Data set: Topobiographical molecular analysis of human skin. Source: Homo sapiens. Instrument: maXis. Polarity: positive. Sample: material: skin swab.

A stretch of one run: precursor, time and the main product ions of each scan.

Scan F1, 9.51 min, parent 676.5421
* 115.112 (33.2)
* 117.090 (46.9)
* 173.153 (55.3)
* 175.132 (16.4)
* 231.197 (21.7)
* 291.216 (19.5)
* 337.104 (32.7)
* 365.135 (100.0)
* 366.136 (32.3)
* 407.296 (15.9)

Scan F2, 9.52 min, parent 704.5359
* 115.112 (30.1)
* 309.287 (8.9)
* 365.135 (100.0)
* 366.141 (22.3)
* 695.490 (12.0)
* 700.500 (12.5)
* 701.507 (11.1)
* 701.551 (17.5)
* 702.542 (12.8)
* 703.011 (9.2)

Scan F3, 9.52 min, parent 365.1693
* 125.098 (100.0)
* 139.084 (95.0)
* 164.071 (95.0)
* 363.221 (75.0)

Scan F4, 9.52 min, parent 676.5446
* 173.152 (78.0)
* 231.196 (42.1)
* 283.264 (24.5)
* 337.104 (97.5)
* 338.111 (25.1)
* 349.255 (25.1)
* 365.137 (100.0)
* 366.137 (26.4)
* 405.328 (24.5)
* 673.985 (35.2)

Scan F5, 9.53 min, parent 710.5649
* 365.134 (100.0)
* 366.142 (47.2)
* 706.470 (16.9)
* 706.979 (28.0)
* 707.471 (18.2)
* 707.548 (88.6)
* 707.985 (17.3)
* 708.049 (86.3)
* 708.542 (24.4)
* 709.049 (15.3)

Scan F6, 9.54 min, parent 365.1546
* 123.942 (66.7)
* 133.105 (73.4)
* 141.112 (76.7)
* 158.963 (100.0)
* 164.079 (73.4)
* 167.039 (83.3)
* 237.922 (66.7)
* 243.100 (80.0)
* 244.107 (66.7)
* 347.312 (76.7)

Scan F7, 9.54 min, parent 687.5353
* 115.112 (38.7)
* 117.091 (30.5)
* 173.154 (77.7)
* 231.195 (33.7)
* 269.720 (23.0)
* 289.237 (17.7)
* 298.741 (23.7)
* 685.017 (100.0)
* 685.519 (88.2)
* 686.022 (38.7)

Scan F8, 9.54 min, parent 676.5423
* 115.078 (18.3)
* 117.092 (32.7)
* 173.152 (47.5)
* 231.192 (25.7)
* 233.173 (20.2)
* 337.103 (29.6)
* 365.137 (100.0)
* 366.140 (54.9)
* 407.306 (17.9)
* 673.487 (23.4)

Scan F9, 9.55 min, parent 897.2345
* 115.112 (100.0)
* 117.092 (84.2)
* 173.151 (77.8)
* 227.197 (73.0)
* 233.174 (50.8)
* 283.258 (50.8)
* 291.225 (66.7)
* 521.230 (50.8)
* 698.483 (61.9)
* 894.679 (49.2)

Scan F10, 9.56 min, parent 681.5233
* 115.111 (21.3)
* 117.091 (22.1)
* 173.154 (67.9)
* 231.196 (18.8)
* 269.721 (17.0)
* 337.104 (24.9)
* 365.135 (27.1)
* 678.508 (92.8)
* 679.009 (100.0)
* 679.512 (54.5)

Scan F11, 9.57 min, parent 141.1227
* 112.087 (100.0)
* 113.090 (13.9)
* 139.051 (18.3)

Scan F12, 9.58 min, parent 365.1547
* 98.984 (34.5)
* 106.041 (47.3)
* 133.087 (36.3)
* 164.074 (40.0)
* 243.100 (100.0)

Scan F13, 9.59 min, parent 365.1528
* 109.101 (64.7)
* 116.080 (55.9)
* 129.997 (55.9)
* 179.094 (58.8)
* 201.167 (58.8)
* 227.154 (64.7)
* 243.102 (100.0)
* 250.186 (58.8)
* 293.973 (58.8)
* 325.198 (73.5)

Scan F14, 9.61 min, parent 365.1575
* 107.968 (68.5)
* 151.096 (68.5)
* 158.963 (48.1)
* 161.931 (40.7)
* 192.944 (61.1)
* 226.955 (35.2)
* 243.097 (100.0)
* 319.278 (42.6)
* 325.209 (37.0)
* 351.320 (38.9)

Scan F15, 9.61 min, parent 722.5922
* 117.092 (50.0)
* 145.122 (36.5)
* 173.156 (100.0)
* 231.197 (73.0)
* 232.204 (37.8)
* 283.263 (70.2)
* 285.268 (46.0)
* 484.258 (36.5)
* 719.997 (51.3)
* 720.639 (40.5)

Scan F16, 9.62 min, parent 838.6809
* 115.112 (100.0)
* 117.090 (45.2)
* 173.154 (64.5)
* 183.218 (42.0)
* 227.204 (98.4)
* 231.196 (56.5)
* 307.251 (51.6)
* 392.813 (43.6)
* 429.274 (53.2)
* 836.555 (61.3)

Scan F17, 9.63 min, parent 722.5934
* 115.110 (43.0)
* 117.092 (44.5)
* 173.153 (100.0)
* 233.175 (43.7)
* 283.265 (46.7)
* 714.041 (77.1)
* 714.546 (78.5)
* 715.038 (40.0)
* 720.530 (42.2)
* 720.628 (47.4)

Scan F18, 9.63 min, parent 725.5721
* 115.110 (9.4)
* 173.154 (15.8)
* 231.192 (10.0)
* 337.107 (10.0)
* 714.032 (10.8)
* 722.322 (16.6)
* 722.550 (100.0)
* 723.055 (73.2)
* 723.555 (51.9)
* 724.059 (23.4)

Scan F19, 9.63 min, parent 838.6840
* 115.111 (100.0)
* 117.090 (82.3)
* 173.151 (85.3)
* 175.130 (57.3)
* 227.196 (50.0)
* 231.196 (64.7)
* 233.173 (79.4)
* 800.930 (45.6)
* 836.561 (44.1)
* 836.958 (47.0)

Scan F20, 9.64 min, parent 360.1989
* 105.033 (32.2)
* 107.964 (9.3)
* 151.096 (8.5)
* 162.996 (6.2)
* 163.075 (100.0)
* 164.076 (19.2)
* 295.226 (5.4)

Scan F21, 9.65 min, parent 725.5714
* 115.111 (7.1)
* 117.091 (6.3)
* 173.155 (17.1)
* 714.033 (6.0)
* 722.042 (6.3)
* 722.322 (6.4)
* 722.551 (100.0)
* 723.055 (88.8)
* 723.556 (38.9)
* 724.055 (19.6)

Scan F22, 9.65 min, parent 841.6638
* 99.081 (10.8)
* 115.112 (12.8)
* 173.152 (20.5)
* 175.133 (10.6)
* 231.194 (18.6)
* 233.172 (10.6)
* 838.636 (84.1)
* 839.137 (100.0)
* 839.641 (55.9)
* 840.139 (18.6)

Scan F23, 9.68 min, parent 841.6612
* 115.112 (21.1)
* 117.091 (17.2)
* 173.153 (16.1)
* 227.205 (10.2)
* 231.198 (11.1)
* 837.609 (7.7)
* 838.638 (55.6)
* 839.139 (100.0)
* 839.639 (67.3)
* 840.146 (24.7)

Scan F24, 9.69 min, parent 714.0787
* 105.034 (31.7)
* 115.113 (41.0)
* 173.155 (100.0)
* 177.091 (24.6)
* 231.193 (64.5)
* 233.176 (63.4)
* 298.744 (30.1)
* 377.195 (29.0)
* 385.812 (25.7)
* 710.511 (23.5)

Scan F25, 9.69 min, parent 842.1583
* 115.114 (16.0)
* 117.090 (12.5)
* 173.155 (30.6)
* 233.177 (12.5)
* 728.003 (12.8)
* 838.636 (95.5)
* 839.137 (100.0)
* 839.639 (85.0)
* 840.142 (30.1)
* 840.634 (22.8)

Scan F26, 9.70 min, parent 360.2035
* 91.056 (3.6)
* 105.033 (39.4)
* 106.036 (3.3)
* 107.966 (3.2)
* 129.058 (3.3)
* 146.917 (3.3)
* 156.140 (3.5)
* 163.076 (100.0)
* 164.079 (17.7)
* 192.952 (4.1)

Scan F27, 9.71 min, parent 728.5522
* 115.112 (2.4)
* 173.153 (6.8)
* 231.195 (3.2)
* 429.285 (2.4)
* 717.023 (2.3)
* 725.030 (64.4)
* 725.532 (100.0)
* 726.034 (62.4)
* 726.534 (18.9)
* 727.037 (4.7)

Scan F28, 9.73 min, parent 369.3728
* 130.989 (36.8)
* 134.997 (35.1)
* 135.118 (45.6)
* 147.116 (100.0)
* 161.132 (35.1)
* 189.164 (38.6)
* 233.225 (38.6)
* 235.237 (36.8)
* 243.210 (63.2)
* 273.252 (42.1)

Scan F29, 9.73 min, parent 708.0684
* 117.091 (18.7)
* 119.086 (12.9)
* 173.151 (56.0)
* 231.195 (23.9)
* 291.211 (27.7)
* 365.135 (100.0)
* 366.141 (15.8)
* 701.516 (13.4)
* 704.498 (14.8)
* 706.540 (14.8)

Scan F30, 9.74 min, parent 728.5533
* 115.112 (2.8)
* 117.090 (3.1)
* 173.153 (5.4)
* 231.195 (3.1)
* 724.563 (2.2)
* 725.031 (66.8)
* 725.533 (100.0)
* 726.034 (43.4)
* 726.537 (15.4)
* 727.035 (6.9)

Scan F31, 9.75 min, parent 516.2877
* 105.032 (14.4)
* 106.039 (6.5)
* 145.067 (5.3)
* 177.091 (100.0)
* 178.094 (10.6)
* 227.201 (5.5)
* 227.955 (5.3)
* 336.930 (5.3)
* 377.191 (13.9)
* 477.312 (8.2)

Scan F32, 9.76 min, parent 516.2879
* 105.032 (13.6)
* 145.955 (8.5)
* 177.090 (100.0)
* 178.096 (28.7)
* 190.898 (8.5)
* 260.935 (8.8)
* 321.175 (16.5)
* 377.196 (23.2)
* 477.321 (10.7)
* 514.269 (12.9)

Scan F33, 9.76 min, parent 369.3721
* 105.069 (100.0)
* 107.090 (56.8)
* 117.068 (61.4)
* 127.148 (59.1)
* 142.118 (52.3)
* 147.117 (68.2)
* 148.122 (52.3)
* 247.249 (52.3)
* 356.226 (63.6)
* 367.222 (54.5)

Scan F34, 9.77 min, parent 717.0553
* 115.112 (35.1)
* 173.153 (70.5)
* 177.090 (19.7)
* 231.197 (20.6)
* 298.737 (19.0)
* 377.193 (25.7)
* 714.037 (96.2)
* 714.542 (100.0)
* 715.045 (48.8)
* 715.548 (22.8)

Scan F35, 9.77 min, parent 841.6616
* 115.111 (19.0)
* 117.090 (28.5)
* 173.154 (22.0)
* 231.196 (14.9)
* 233.176 (13.0)
* 289.239 (13.0)
* 838.640 (67.5)
* 839.139 (100.0)
* 839.645 (66.8)
* 840.137 (31.4)

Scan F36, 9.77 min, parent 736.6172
* 173.154 (38.3)
* 227.199 (75.5)
* 228.202 (31.7)
* 255.233 (76.0)
* 256.239 (28.7)
* 269.251 (22.7)
* 733.017 (25.2)
* 733.518 (100.0)
* 734.015 (65.9)
* 734.525 (40.7)

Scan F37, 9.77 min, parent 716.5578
* 115.112 (24.5)
* 173.153 (65.3)
* 177.089 (25.2)
* 231.194 (30.1)
* 233.176 (23.3)
* 269.719 (29.4)
* 298.741 (27.5)
* 714.041 (100.0)
* 714.540 (89.3)
* 715.040 (50.8)

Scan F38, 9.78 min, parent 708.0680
* 115.110 (11.4)
* 117.090 (9.0)
* 173.153 (26.5)
* 175.131 (11.8)
* 227.200 (9.8)
* 231.193 (14.0)
* 233.174 (16.2)
* 291.213 (9.0)
* 365.138 (100.0)
* 366.141 (13.2)

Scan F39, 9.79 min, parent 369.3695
* 107.085 (42.1)
* 119.081 (38.6)
* 158.965 (50.9)
* 161.133 (43.8)
* 163.152 (47.4)
* 221.230 (40.3)
* 243.940 (36.8)
* 284.845 (42.1)
* 324.324 (38.6)
* 367.140 (100.0)

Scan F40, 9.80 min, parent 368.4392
* 107.964 (18.6)
* 109.105 (25.5)
* 175.149 (19.6)
* 184.887 (20.6)
* 185.908 (18.6)
* 214.959 (18.6)
* 229.200 (20.6)
* 247.239 (20.6)
* 283.153 (20.6)
* 366.139 (100.0)

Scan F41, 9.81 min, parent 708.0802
* 133.089 (14.1)
* 173.152 (14.8)
* 227.199 (13.3)
* 259.908 (11.7)
* 301.903 (11.3)
* 365.135 (100.0)
* 366.140 (20.7)
* 367.147 (15.6)
* 705.564 (11.7)
* 706.573 (12.5)

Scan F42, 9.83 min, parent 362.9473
* 105.034 (32.2)
* 106.039 (18.4)
* 158.965 (33.3)
* 163.076 (75.9)
* 164.077 (100.0)
* 226.951 (89.6)
* 344.174 (25.3)
* 347.162 (21.8)

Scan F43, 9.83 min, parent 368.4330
* 179.971 (16.4)
* 209.036 (16.4)
* 286.303 (15.0)
* 300.917 (13.6)
* 324.329 (19.3)
* 325.326 (25.7)
* 350.251 (17.9)
* 365.133 (13.6)
* 366.138 (100.0)
* 366.378 (12.2)

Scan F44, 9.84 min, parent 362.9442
* 93.072 (21.7)
* 105.032 (69.6)
* 106.036 (38.0)
* 150.023 (20.7)
* 158.963 (17.4)
* 162.907 (23.9)
* 163.073 (100.0)
* 164.082 (43.5)
* 165.084 (19.6)
* 226.949 (41.3)

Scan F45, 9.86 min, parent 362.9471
* 105.032 (44.6)
* 106.037 (32.5)
* 121.099 (26.5)
* 144.104 (26.5)
* 158.968 (30.1)
* 163.076 (100.0)
* 226.953 (53.0)
* 262.872 (22.9)
* 294.943 (22.9)
* 322.851 (24.1)
